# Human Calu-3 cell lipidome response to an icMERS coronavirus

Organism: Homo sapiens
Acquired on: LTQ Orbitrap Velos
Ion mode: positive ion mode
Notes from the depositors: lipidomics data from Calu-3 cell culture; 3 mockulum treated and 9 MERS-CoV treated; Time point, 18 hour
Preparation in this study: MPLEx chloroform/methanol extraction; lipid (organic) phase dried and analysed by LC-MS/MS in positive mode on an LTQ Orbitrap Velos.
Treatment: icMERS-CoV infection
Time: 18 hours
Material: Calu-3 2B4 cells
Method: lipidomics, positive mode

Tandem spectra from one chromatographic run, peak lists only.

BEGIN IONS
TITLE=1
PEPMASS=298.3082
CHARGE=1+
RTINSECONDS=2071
97.1109 3
122.9867 3
137.0540 4
139.0079 6
161.1076 3
165.0840 5
167.1094 3
169.1273 3
175.1255 4
179.2212 4
198.1462 3
207.1108 7
220.0998 6
237.2038 4
238.1358 3
238.9623 11
240.1294 4
241.0311 3
242.0763 5
245.2174 12
252.8483 4
256.2708 8
262.2596 3
263.1909 28
268.2559 3
280.2631 49
281.2767 100
282.1579 5
END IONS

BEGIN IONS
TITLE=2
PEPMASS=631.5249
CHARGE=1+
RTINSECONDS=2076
363.2705 1
364.2782 1
431.3346 3
432.3377 6
433.3405 4
454.9708 2
463.3361 1
475.3982 3
476.4006 7
477.4042 3
488.4038 1
489.4067 1
502.4119 1
517.3920 2
518.3986 12
519.4017 13
544.4617 2
545.4654 3
558.4781 1
559.4814 1
616.5074 1
631.5266 100
END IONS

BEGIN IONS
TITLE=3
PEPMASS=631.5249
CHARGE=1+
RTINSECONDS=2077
363.4122 2
364.3014 4
365.3637 3
431.3368 7
432.3730 19
433.3807 13
462.4043 5
463.3991 4
475.4332 6
476.4698 17
477.4424 7
488.4392 7
489.4403 7
501.4384 2
502.5172 2
517.5027 13
518.4638 90
519.4371 100
520.4665 6
543.4345 2
544.5457 11
545.5424 16
558.5248 2
559.5727 2
575.4902 2
613.6179 3
614.5295 2
616.5741 2
END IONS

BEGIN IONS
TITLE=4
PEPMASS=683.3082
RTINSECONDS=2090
273.2579 2
291.1978 3
309.2761 7
371.2800 2
395.4377 2
429.1363 5
470.7216 2
489.3280 2
498.4377 6
534.4346 2
539.6948 2
551.5958 3
563.6262 4
567.9400 4
585.7325 2
595.6141 2
598.6412 8
609.6083 3
621.8968 3
622.6591 2
623.5829 14
624.7203 3
625.4976 5
639.7642 3
653.6244 2
664.7413 9
665.8074 39
666.4880 100
END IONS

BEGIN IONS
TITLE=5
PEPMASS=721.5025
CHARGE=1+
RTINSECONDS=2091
271.1798 7
436.3318 6
461.3494 6
489.4281 7
503.4553 8
515.4465 10
529.2366 8
532.4916 7
606.5143 41
623.3942 14
635.7595 7
636.8715 17
643.5894 8
645.2373 7
647.5638 6
661.1588 20
661.7648 12
662.9724 12
663.7676 9
674.5262 6
675.5078 6
677.5925 10
686.2592 8
689.8515 7
702.6531 6
703.5550 59
704.5922 21
721.4924 100
END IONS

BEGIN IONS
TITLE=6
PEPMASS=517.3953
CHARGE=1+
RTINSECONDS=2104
98.0958 1
123.1164 1
140.1066 1
362.2648 2
363.2730 10
364.2806 2
388.2806 5
390.2959 2
430.3260 1
431.3352 68
443.3337 1
444.3425 2
445.3504 1
461.3330 6
487.3972 7
499.3854 1
517.3955 100
END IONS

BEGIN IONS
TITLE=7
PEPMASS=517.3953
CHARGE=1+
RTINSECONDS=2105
360.3643 2
362.3315 7
363.3316 8
364.3385 21
377.3594 1
388.3332 3
390.3546 5
430.5035 3
431.3958 100
432.3167 1
435.4533 1
444.4334 3
459.5091 2
461.3923 20
487.4693 37
499.4638 6
500.4635 1
502.4472 1
END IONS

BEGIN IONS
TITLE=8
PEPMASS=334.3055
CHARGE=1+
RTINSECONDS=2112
123.1403 10
138.0680 4
150.1704 5
152.1688 9
161.0593 4
192.0854 7
195.1599 4
204.0928 4
209.1527 4
210.1397 8
215.2061 5
222.1415 15
245.2597 4
262.2268 6
264.2759 3
273.1438 5
274.3153 4
274.9445 3
276.0880 3
278.3023 6
280.2310 4
289.3330 7
292.1242 14
299.2130 7
305.2665 3
316.3325 100
317.2651 25
319.3619 4
END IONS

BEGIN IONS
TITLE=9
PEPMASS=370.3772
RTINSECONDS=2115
95.0847 2
97.1004 1
102.0906 1
104.9922 1
109.1006 2
111.1162 2
116.9674 11
118.9833 2
123.1163 2
128.9533 2
159.0140 3
161.0300 1
192.8965 2
195.0353 100
211.2057 2
237.0808 1
252.9537 2
268.9487 6
295.0015 2
305.3195 1
310.3096 4
310.9961 7
323.3302 2
329.0063 9
340.3559 2
342.3710 1
352.3557 42
353.0422 4
END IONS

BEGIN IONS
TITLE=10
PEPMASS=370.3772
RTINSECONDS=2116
95.0776 2
97.1171 2
109.0863 2
111.0830 2
124.0416 3
167.1515 2
195.0345 8
227.1751 2
244.1682 2
253.1136 2
268.9992 2
289.0146 2
294.9981 4
296.3527 2
310.3492 3
311.0247 4
312.2433 2
324.3625 4
327.7601 3
329.0287 35
334.3644 10
335.3646 8
340.3659 3
352.3899 100
353.2206 17
354.3441 2
355.1102 17
362.3569 2
END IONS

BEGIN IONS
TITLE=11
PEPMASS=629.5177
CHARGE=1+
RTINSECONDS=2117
98.0958 1
140.1068 1
363.2729 2
364.2796 2
388.2818 1
431.3358 24
432.3387 11
444.3428 1
445.3493 1
461.3335 3
462.3366 2
475.3977 9
476.4011 5
487.3981 3
488.4016 2
500.4050 1
501.4104 1
517.3962 42
518.3986 28
543.4604 8
544.4631 6
555.4597 1
556.4658 1
557.4740 2
558.4815 1
614.4982 2
615.5012 1
629.5205 100
END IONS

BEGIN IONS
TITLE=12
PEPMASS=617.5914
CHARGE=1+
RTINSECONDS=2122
162.0576 1
320.2595 100
334.2974 3
335.3295 2
477.2517 1
487.4171 1
504.7364 2
505.4707 21
506.5327 3
529.5489 1
532.2790 5
533.2464 3
535.1183 1
541.6797 1
545.7023 1
555.1490 2
557.4172 3
559.5018 16
560.2460 1
561.4142 2
573.5020 1
574.5369 2
581.5118 2
599.6069 12
600.6172 7
END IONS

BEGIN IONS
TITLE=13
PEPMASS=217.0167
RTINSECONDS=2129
57.0124 2
94.9395 1
101.0112 3
111.0341 4
115.0241 2
119.1435 5
129.0263 3
131.1507 1
133.0630 1
134.9878 5
143.1188 1
146.1397 1
147.1334 5
154.9986 36
156.0309 2
157.0717 100
158.1054 6
161.1446 8
171.0345 1
173.1039 53
175.0191 9
176.0613 10
181.0500 2
198.9518 55
200.0786 6
END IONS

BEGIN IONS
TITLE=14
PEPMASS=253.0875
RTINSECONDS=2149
97.1106 4
109.0945 5
111.1172 5
123.0312 3
124.9820 5
137.0692 5
138.0740 6
139.1351 3
151.0807 5
152.9588 3
168.8729 7
171.1646 3
175.0635 3
178.1122 4
179.1142 6
181.1272 3
191.0984 4
192.9925 40
194.0581 3
194.9747 53
196.1234 24
197.2023 4
207.2025 12
210.9486 66
211.8746 3
217.1603 10
235.1361 100
236.2341 17
END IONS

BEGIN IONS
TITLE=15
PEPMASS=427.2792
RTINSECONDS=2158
110.9838 3
129.0917 5
183.1575 2
185.0544 3
189.0164 2
215.0762 2
217.0770 2
269.0672 28
287.2527 7
295.2075 2
297.1465 3
301.2231 4
309.3330 3
315.1577 12
328.3260 2
343.1584 2
345.1269 3
366.6883 5
367.3345 4
369.0728 4
371.2960 6
381.3838 3
385.2635 2
391.3810 5
397.1939 2
409.3348 35
410.4109 5
427.2837 100
END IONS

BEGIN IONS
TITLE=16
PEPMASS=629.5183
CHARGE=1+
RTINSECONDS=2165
98.0960 2
128.9531 2
140.1066 7
350.8688 2
362.2654 2
363.2732 16
364.2805 2
368.8788 1
388.2808 6
390.2973 2
430.3269 2
431.3353 87
443.3347 2
444.3437 3
445.3526 2
452.9736 4
461.3325 7
475.3972 48
487.3976 8
500.4041 6
501.4129 2
517.3954 63
543.4598 20
555.4625 3
556.4666 3
557.4750 5
614.4959 5
629.5194 100
END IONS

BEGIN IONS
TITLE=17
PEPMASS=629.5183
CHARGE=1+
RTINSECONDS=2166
363.3801 1
364.3026 4
390.3225 1
431.3669 25
432.4017 2
461.3681 5
475.4054 9
476.5760 2
487.4558 8
500.5462 1
516.3247 1
517.4401 100
518.4337 11
543.4678 17
544.4713 2
556.5197 1
557.5652 1
571.4963 1
573.6919 1
599.6975 2
611.6710 2
612.5042 2
614.4915 1
END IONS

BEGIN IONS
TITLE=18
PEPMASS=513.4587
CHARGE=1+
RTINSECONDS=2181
126.8887 44
128.9525 100
132.9784 47
165.8974 45
318.9945 53
358.0912 51
406.3403 46
407.7858 41
436.1385 52
454.9680 79
455.3479 98
END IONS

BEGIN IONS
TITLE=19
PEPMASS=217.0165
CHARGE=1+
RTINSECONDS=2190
70.9462 2
111.0139 4
112.1088 4
114.0417 6
115.0454 17
129.0489 5
131.0778 2
132.9172 2
135.0813 4
142.1534 2
147.0991 14
149.0931 2
155.0461 58
156.1864 2
157.0716 100
158.0323 17
159.1624 5
161.1173 9
170.8429 8
173.0966 56
174.1163 2
175.1217 24
175.9894 20
176.9172 2
181.0770 6
189.1872 13
198.2021 8
199.0860 61
END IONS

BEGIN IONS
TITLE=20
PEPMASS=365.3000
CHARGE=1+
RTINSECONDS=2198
109.0011 5
123.0477 5
137.0255 8
151.0517 9
165.1002 7
169.0780 8
179.0698 9
183.0402 11
193.1134 6
197.1055 9
207.1258 6
211.0840 15
221.1565 8
225.1296 14
235.1394 4
239.2473 16
249.2483 5
253.1373 11
263.2883 5
267.1656 15
281.2694 19
291.2786 9
295.3008 13
309.3030 10
319.3045 24
329.3448 12
347.3225 100
348.3617 7
END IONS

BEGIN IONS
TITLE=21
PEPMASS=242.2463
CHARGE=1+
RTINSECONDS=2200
102.1321 12
111.1513 7
122.1328 4
127.0284 4
128.1325 7
130.0219 6
136.1048 5
139.1077 6
148.0577 5
151.0926 5
157.1208 8
163.1238 12
168.1284 6
180.1291 6
182.0483 58
183.1003 9
184.1483 22
184.8901 6
186.1714 6
189.2013 8
196.1687 6
200.0716 32
206.1390 30
212.0914 7
214.0916 9
219.0537 6
224.1629 100
225.1906 72
END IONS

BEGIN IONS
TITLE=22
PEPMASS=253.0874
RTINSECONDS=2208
59.0129 12
97.0902 6
99.0542 5
109.0710 4
111.0627 6
123.0446 9
133.0340 7
137.9839 8
138.9994 6
151.0361 13
161.1012 5
168.8873 8
175.0954 8
177.0075 6
178.1451 10
179.1415 10
183.0689 4
192.9591 36
195.0471 50
196.1327 23
197.1199 7
207.1360 13
211.0457 79
217.1831 15
218.1880 5
234.2128 5
235.2206 100
236.2508 29
END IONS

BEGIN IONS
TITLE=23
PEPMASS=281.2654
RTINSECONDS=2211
95.1250 4
97.0727 2
109.0837 2
111.1446 3
121.1385 2
125.1308 3
128.0673 3
137.1678 4
142.0968 4
149.0481 5
151.1269 3
153.1382 2
156.1642 5
163.2119 4
167.1533 2
170.1530 4
177.1599 4
184.2022 4
191.1104 2
198.2507 3
212.2353 4
221.2500 4
223.2556 2
226.2277 3
247.2747 62
263.2823 14
264.2507 43
265.2684 100
END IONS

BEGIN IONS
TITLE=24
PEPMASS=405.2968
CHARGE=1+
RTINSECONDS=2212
71.0321 7
85.0178 9
99.0953 12
113.0342 13
127.1000 15
141.0827 22
148.9600 56
167.1520 6
247.1440 35
261.1325 29
275.2093 37
277.3188 6
279.2485 9
289.1004 52
293.3084 13
321.1465 6
331.3601 7
345.2532 13
346.4023 11
347.2496 8
349.3282 7
361.3965 19
363.3512 6
369.3386 13
373.2370 17
386.7703 14
387.3922 100
388.3217 22
END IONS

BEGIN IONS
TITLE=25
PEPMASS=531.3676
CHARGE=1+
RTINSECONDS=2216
111.0239 90
183.0685 82
236.1338 98
391.0469 80
465.0008 100
489.9108 93
519.3041 92
523.3659 87
528.3588 92
END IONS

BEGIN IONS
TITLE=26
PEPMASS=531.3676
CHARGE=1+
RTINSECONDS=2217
165.1511 4
251.1836 6
321.3716 4
337.3913 4
342.3195 5
369.2416 4
391.3625 8
413.2561 4
435.4159 4
441.4990 4
443.3547 6
445.9759 9
447.0172 5
449.3003 4
457.4440 7
458.5238 5
459.4763 18
471.3704 18
473.3312 16
475.5660 13
477.5155 6
487.1292 9
494.9245 6
496.2413 17
512.3881 10
513.4696 100
514.4946 39
522.5944 9
END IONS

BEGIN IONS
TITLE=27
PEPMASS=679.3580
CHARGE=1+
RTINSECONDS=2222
207.2209 16
233.2063 19
283.1698 12
286.2988 14
300.8071 29
319.3147 22
350.3253 20
352.9586 15
391.3525 21
495.4883 13
519.7144 14
531.5504 11
566.4735 18
586.6773 35
594.4250 14
600.4634 19
605.6104 21
613.6426 16
617.5565 13
621.5546 38
623.5543 18
630.3770 15
635.3157 41
647.3547 12
648.6289 16
660.6238 59
661.5596 100
662.5941 84
END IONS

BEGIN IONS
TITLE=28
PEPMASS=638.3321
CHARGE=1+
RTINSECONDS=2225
297.0726 1
433.2808 3
519.3193 2
527.1408 1
579.3746 2
581.4437 2
582.3870 8
583.2843 34
621.6165 12
622.3368 100
END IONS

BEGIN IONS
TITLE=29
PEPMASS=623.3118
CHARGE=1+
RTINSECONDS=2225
133.1009 3
147.1166 28
148.1199 15
161.1322 3
163.0151 3
189.1634 5
190.1669 4
215.1425 3
223.0513 6
224.0549 4
239.0463 7
240.0496 4
244.9970 29
246.0004 7
279.1137 3
280.1172 3
295.1087 5
296.1120 5
321.0281 11
322.0314 7
377.0907 16
378.0938 16
379.0956 3
433.1530 63
434.1562 100
435.1584 23
566.2502 3
623.3152 55
END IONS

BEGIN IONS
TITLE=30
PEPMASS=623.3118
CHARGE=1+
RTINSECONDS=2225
223.0871 4
239.1068 4
244.9749 4
279.1673 4
280.1507 4
295.1493 5
296.1674 4
321.0993 6
351.2308 5
352.2521 7
377.1609 12
378.1614 11
433.2833 67
434.2245 100
435.2014 17
453.2156 4
454.1912 8
509.3024 6
510.2876 17
511.2711 4
565.3373 3
566.3542 25
567.3338 9
END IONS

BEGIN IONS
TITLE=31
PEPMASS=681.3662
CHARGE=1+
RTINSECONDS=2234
183.9765 6
294.7062 2
407.2784 3
411.3943 3
417.0864 3
441.3857 2
455.2318 2
495.3591 3
500.7740 4
519.5198 2
561.5266 4
562.7023 3
581.3492 3
607.7366 3
621.3317 100
622.4468 34
625.3890 5
636.5695 2
637.5554 3
638.7173 5
639.5183 4
643.6760 2
644.9133 3
645.6696 4
662.7526 9
663.6771 23
664.5718 13
673.1111 3
END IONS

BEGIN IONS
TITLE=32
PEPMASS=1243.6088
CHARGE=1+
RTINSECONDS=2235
433.1743 1
434.1962 2
453.2830 1
509.2261 2
510.2025 1
565.4708 2
566.6066 2
567.3969 1
621.3116 65
622.3341 100
623.3049 62
623.9168 1
861.6088 1
997.3679 1
1118.7684 1
1199.8574 1
END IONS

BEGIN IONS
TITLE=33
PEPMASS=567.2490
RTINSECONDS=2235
159.0812 1
193.8118 1
215.1424 5
216.1475 3
223.0496 4
223.1257 1
224.0538 4
225.0572 2
271.2063 3
272.2069 4
273.2114 4
276.8288 1
279.1129 4
280.1160 4
281.1178 3
336.1806 2
337.1791 2
377.0904 11
378.0924 15
379.0960 5
379.8143 1
454.1230 6
455.1265 9
505.4870 1
509.1657 2
510.1869 11
511.1892 31
567.2515 100
END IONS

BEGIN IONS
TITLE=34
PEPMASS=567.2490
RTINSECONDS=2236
215.0836 2
216.0866 3
241.1604 2
242.1745 2
243.1326 2
271.1941 4
272.2086 5
273.2053 4
279.0977 3
280.1184 3
281.0880 2
335.1588 5
336.2010 8
337.2244 7
377.1000 2
378.1100 2
454.1633 4
455.1649 5
509.3817 6
510.2939 51
511.2459 100
END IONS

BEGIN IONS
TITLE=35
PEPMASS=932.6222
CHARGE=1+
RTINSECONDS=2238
92.9611 5
111.0594 5
130.1042 7
163.2049 5
215.1437 7
223.0506 9
232.0381 5
271.2035 12
279.1126 22
286.3414 6
312.3255 18
335.1760 16
385.9614 6
390.9237 6
433.9938 5
448.2254 7
453.1247 15
487.7546 6
509.1817 79
536.0382 5
565.2521 15
621.3078 100
659.1923 6
821.2015 7
END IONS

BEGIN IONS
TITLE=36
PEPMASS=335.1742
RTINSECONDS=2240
193.0437 2
197.0921 1
205.0670 3
213.0887 5
215.1209 7
222.9752 22
231.1261 2
243.1448 39
249.0884 1
253.1360 3
255.1741 2
261.1127 2
269.1791 1
271.1632 25
277.1340 12
279.0829 100
281.1144 7
283.1546 3
305.1904 2
317.2808 3
END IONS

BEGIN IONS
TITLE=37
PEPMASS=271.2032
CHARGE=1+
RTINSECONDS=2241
121.0837 5
131.0541 1
144.9814 3
151.1581 1
157.0737 1
159.0355 37
173.1127 2
187.1626 3
213.0960 4
215.1255 100
215.8877 2
229.2561 1
241.2716 1
243.2313 2
253.1049 3
END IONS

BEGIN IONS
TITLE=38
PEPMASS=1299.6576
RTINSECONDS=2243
535.3412 23
555.2454 49
660.5950 29
677.3919 58
679.3774 40
797.8716 49
890.8260 40
941.5351 21
957.8835 25
990.0969 87
1004.4290 30
1021.3633 55
1070.0153 20
1092.5785 16
1094.8218 67
1170.0201 21
1175.2880 44
1187.5673 15
1207.5482 42
1214.6962 90
1215.4741 34
1238.9406 29
1241.6831 57
1242.7771 29
1255.6852 22
1256.5793 22
1281.9628 100
1282.5687 22
END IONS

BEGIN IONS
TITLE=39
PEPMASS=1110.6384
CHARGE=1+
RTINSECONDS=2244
433.3499 20
489.5576 100
490.5020 48
644.3382 26
685.3668 20
717.0982 23
722.6127 35
758.6516 28
825.3611 23
826.4783 55
827.4964 32
908.4296 27
943.8575 21
949.7092 25
970.0055 29
978.5215 27
990.6130 26
998.8860 21
1006.4837 49
1020.7966 22
1025.5900 45
1026.8755 39
1050.7799 24
1053.2655 53
1067.1975 24
1080.2061 18
1092.8301 72
1093.5887 31
END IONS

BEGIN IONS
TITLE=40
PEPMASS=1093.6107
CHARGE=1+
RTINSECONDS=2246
249.0891 9
250.0576 5
305.1321 12
306.1147 4
361.1585 41
362.1646 30
417.2468 34
418.2448 24
473.2998 100
474.3256 90
475.2543 1
509.1839 1
565.3926 1
621.3453 33
622.3646 38
END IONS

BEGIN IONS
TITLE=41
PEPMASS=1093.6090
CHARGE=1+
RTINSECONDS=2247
249.0058 6
305.0831 10
361.1900 34
417.2509 27
473.3117 100
565.3661 1
621.3588 35
END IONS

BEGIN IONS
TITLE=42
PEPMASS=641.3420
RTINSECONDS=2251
192.9771 2
341.4196 1
379.2359 2
415.5082 3
434.1725 3
435.3852 3
457.4353 3
466.5510 2
487.5127 1
494.4396 2
509.5064 3
511.3350 1
517.4727 5
521.0800 1
535.5556 2
538.9973 2
543.6449 3
552.5067 1
556.2842 2
579.5046 3
581.5687 5
583.5208 1
585.3961 13
599.3915 2
605.6249 4
623.5901 34
624.4249 100
625.0677 6
END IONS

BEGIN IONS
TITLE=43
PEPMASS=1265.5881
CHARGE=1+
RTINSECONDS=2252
91.0592 2
98.0594 3
98.1327 2
121.8381 2
144.0586 3
189.2184 3
316.0645 3
336.8197 3
337.3872 3
376.9327 2
643.2897 60
644.2943 100
645.2964 56
755.3673 3
948.0811 3
END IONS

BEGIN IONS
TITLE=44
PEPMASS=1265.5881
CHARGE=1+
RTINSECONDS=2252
643.3812 58
644.3588 100
645.3399 58
END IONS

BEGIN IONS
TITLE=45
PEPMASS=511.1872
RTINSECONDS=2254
175.0151 1
223.0511 29
224.0546 25
225.0567 7
241.0618 3
242.0654 2
243.0654 1
279.1134 9
280.1168 12
281.1190 4
297.1239 3
298.1270 4
299.1294 2
397.0572 2
398.0618 5
399.0638 4
453.1203 8
454.1244 45
455.1266 31
511.1889 100
END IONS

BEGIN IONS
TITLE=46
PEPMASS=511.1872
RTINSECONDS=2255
223.0288 12
224.0392 10
225.0484 3
241.0766 1
242.0637 1
279.1607 6
280.1393 8
281.1341 2
297.1493 1
298.2534 1
397.1340 2
398.1547 5
399.1393 3
453.2822 20
454.2303 100
455.1839 55
END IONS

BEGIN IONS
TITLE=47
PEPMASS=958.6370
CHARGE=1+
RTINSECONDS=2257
126.1126 2
159.0796 2
175.0940 1
193.0419 2
213.1642 3
215.1420 8
223.0510 14
239.8261 2
243.1745 3
271.2051 15
274.7267 2
279.1134 24
323.9256 2
335.1755 17
338.3403 8
397.0602 4
433.1517 10
453.1205 32
492.7862 2
509.1826 100
550.3929 2
565.2456 22
621.3076 100
658.2808 2
835.1267 2
END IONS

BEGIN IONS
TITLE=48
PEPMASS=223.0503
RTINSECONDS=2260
80.9900 2
109.0375 1
123.1528 3
131.0836 2
135.1425 2
140.9721 10
143.1099 9
145.1373 1
151.1733 2
154.0816 1
157.0307 4
158.9965 30
163.1043 1
165.0634 5
166.1535 1
167.1000 3
177.1360 3
179.1207 3
181.1043 2
181.9911 2
183.0277 10
187.1441 3
193.1873 2
195.0966 5
203.9294 1
205.0157 100
206.0709 4
207.0804 6
END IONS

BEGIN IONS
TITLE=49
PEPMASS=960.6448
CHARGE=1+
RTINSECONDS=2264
340.3685 4
565.2835 1
566.3646 2
567.3842 1
621.4041 39
622.4069 100
623.3763 86
END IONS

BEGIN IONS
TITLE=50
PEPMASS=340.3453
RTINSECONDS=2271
97.0845 2
111.0362 1
114.0885 1
128.0708 2
150.0718 2
164.0668 2
171.1217 2
178.1833 3
179.1068 1
185.1304 2
199.2132 2
213.2396 3
214.1799 2
227.2408 2
228.1242 2
241.2179 3
242.2651 3
255.3024 2
256.2133 2
269.2752 2
270.3140 3
283.3244 1
284.3270 3
303.3016 3
304.3300 6
305.3069 51
322.2999 13
323.3034 100
END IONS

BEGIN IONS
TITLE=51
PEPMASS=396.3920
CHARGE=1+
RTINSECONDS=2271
128.9532 2
129.0093 2
130.0858 1
141.0694 3
143.0848 4
147.0199 2
159.0797 12
175.0148 5
183.0195 2
187.0287 2
195.0566 3
205.0406 7
211.0505 2
223.0510 100
239.0459 4
241.0615 23
284.3299 5
303.0169 3
317.0938 1
350.3017 1
368.3889 1
378.3702 3
END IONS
